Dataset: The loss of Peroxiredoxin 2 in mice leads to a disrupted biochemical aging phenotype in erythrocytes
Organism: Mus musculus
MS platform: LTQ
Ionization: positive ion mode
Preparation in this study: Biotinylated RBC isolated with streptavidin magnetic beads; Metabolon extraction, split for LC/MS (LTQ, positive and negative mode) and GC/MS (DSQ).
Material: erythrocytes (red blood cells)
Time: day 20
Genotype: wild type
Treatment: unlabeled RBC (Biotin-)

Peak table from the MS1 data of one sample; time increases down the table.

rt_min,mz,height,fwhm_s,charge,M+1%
3.47,273.1,9.4e3,22,-,-
3.47,159.1,2.4e4,9,-,-
3.48,409.4,1.2e4,8,-,-
3.49,128.2,1.6e4,11,-,-
3.49,422.4,7.6e3,3,-,-
3.49,177.0,2.6e4,34,-,-
3.49,207.0,2.0e4,21,-,-
3.50,464.0,3.0e4,2,-,-
3.50,652.4,2.1e4,2,1,44
3.50,160.2,1.6e4,9,-,-
3.50,335.2,1.6e4,2,-,-
3.50,469.8,9.7e3,3,-,-
3.50,475.3,8.3e3,2,-,-
3.50,545.2,6.7e3,2,-,-
3.51,441.2,8.7e3,2,-,-
3.51,259.1,8.1e3,21,-,-
3.51,470.1,7.2e3,3,1,21
3.51,370.2,6.9e3,2,-,-
3.52,175.0,3.4e4,47,-,-
3.52,141.2,1.8e4,7,-,-
3.52,666.3,1.2e4,2,1,38
3.52,342.2,1.1e4,6,-,-
3.52,341.2,7.7e3,2,-,-
3.52,178.1,2.4e4,22,-,-
3.52,389.3,1.5e4,3,-,-
3.52,412.5,7.5e3,2,-,-
3.54,290.1,1.7e4,4,-,-
3.54,399.2,1.7e4,5,-,-
3.54,308.2,1.5e4,2,-,-
3.54,453.8,1.4e4,5,-,-
3.54,811.0,1.3e4,3,-,-
3.54,332.0,1.3e4,5,-,-
3.54,336.4,1.2e4,5,-,-
3.54,404.5,1.0e4,2,1,42
3.54,294.2,9.1e3,3,-,-
3.54,337.9,8.4e3,9,-,-
3.54,388.2,7.4e3,4,-,-
3.55,424.2,4.6e4,3,-,-
3.55,419.1,4.4e4,3,1,29
3.55,241.0,2.8e4,4,-,-
